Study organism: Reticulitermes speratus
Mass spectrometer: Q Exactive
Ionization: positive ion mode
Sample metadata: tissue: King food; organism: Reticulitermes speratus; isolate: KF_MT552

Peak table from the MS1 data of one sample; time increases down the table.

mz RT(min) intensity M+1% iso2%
554.515 33.69 1.4e5 48 -
460.292 33.69 4.6e4 - -
726.505 33.72 9.9e4 64 -
798.601 33.75 6.5e4 - -
410.239 33.75 6.2e4 - -
542.478 33.79 2.1e5 37 -
287.236 33.79 7.8e4 - -
794.566 33.79 5.4e4 - -
547.434 33.79 5.2e4 - -
770.570 33.82 1.9e5 45 -
1192.803 33.82 1.0e5 64 -
788.516 33.82 1.0e5 - -
304.194 33.82 9.4e4 - -
718.575 33.82 5.0e4 - -
810.601 33.88 2.0e5 60 -
397.383 33.88 2.0e5 30 -
530.478 33.92 1.6e5 27 -
447.347 33.92 4.7e4 - -
756.554 33.95 1.7e5 69 -
390.249 33.95 4.1e4 - -
841.456 33.98 9.4e4 62 -
826.491 33.98 9.3e4 - -
287.205 33.98 8.4e4 - -
357.236 33.98 5.1e4 - -
251.164 33.98 4.1e4 - -
374.326 33.98 4.1e4 - -
601.520 34.01 2.0e5 47 -
1485.073 34.01 1.4e5 - -
786.503 34.01 9.4e4 60 -
810.514 34.01 9.3e4 67 -
798.458 34.01 7.7e4 - -
901.513 34.01 5.5e4 - -
802.478 34.01 5.5e4 - -
862.488 34.01 4.1e4 - -
438.270 34.01 4.0e4 - -
336.201 34.05 1.0e5 - -
731.607 34.08 1.7e5 - -
714.588 34.08 4.3e4 - -
360.201 34.14 4.9e4 - -
356.279 34.14 4.1e4 - -
304.197 34.17 1.1e5 - -
1216.750 34.17 8.1e4 - -
304.293 34.17 7.3e4 - -
580.494 34.21 7.0e4 - -
404.228 34.21 6.4e4 - -
736.609 34.21 4.7e4 - -
446.291 34.21 4.6e4 - -
798.601 34.21 4.5e4 - -
340.063 34.21 4.2e4 - -
671.549 34.24 2.2e5 49 -
604.552 34.24 8.1e4 - -
251.037 34.24 8.0e4 - -
780.636 34.24 7.5e4 63 -
590.536 34.24 6.0e4 - -
693.529 34.24 5.6e4 - -
329.121 34.24 4.3e4 - -
708.577 34.27 9.7e4 - -
378.978 34.27 4.5e4 - -
354.115 34.27 4.3e4 - -
371.168 34.27 3.9e4 - -
269.063 34.27 3.9e4 - -
230.124 34.30 9.9e4 - -
726.589 34.30 7.8e4 - -
535.434 34.30 7.5e4 - -
832.582 34.30 4.1e4 - -
721.646 34.37 6.4e4 - -
490.318 34.37 5.9e4 - -
798.542 34.37 5.0e4 - -
304.287 34.37 4.5e4 - -
318.263 34.37 4.1e4 - -
355.069 34.40 7.4e4 - -
472.436 34.40 6.7e4 - -
362.181 34.40 6.3e4 - -
495.441 34.40 6.1e4 - -
445.408 34.40 5.2e4 - -
304.194 34.43 1.6e5 - -
768.555 34.43 1.4e5 35 -
573.450 34.43 9.0e4 - -
595.159 34.43 6.2e4 - -
262.069 34.43 4.2e4 - -
270.068 34.43 4.1e4 - -
580.603 34.46 6.0e4 - -
304.299 34.48 1.1e5 - -
752.520 34.48 8.5e4 41 -
799.605 34.48 8.3e4 - -
462.234 34.48 4.5e4 - -
304.282 34.51 7.3e4 - -
882.607 34.51 4.4e4 - -
341.195 34.51 4.0e4 - -
794.605 34.55 1.1e5 50 -
604.551 34.55 6.7e4 - -
744.593 34.55 6.6e4 - -
673.565 34.55 5.3e4 - -
285.243 34.55 3.9e4 - -
304.188 34.58 1.5e5 - -
484.452 34.58 1.2e5 - -
269.247 34.58 5.1e4 - -
287.167 34.58 4.4e4 - -
692.523 34.61 1.6e5 44 -
760.644 34.65 2.2e5 - -
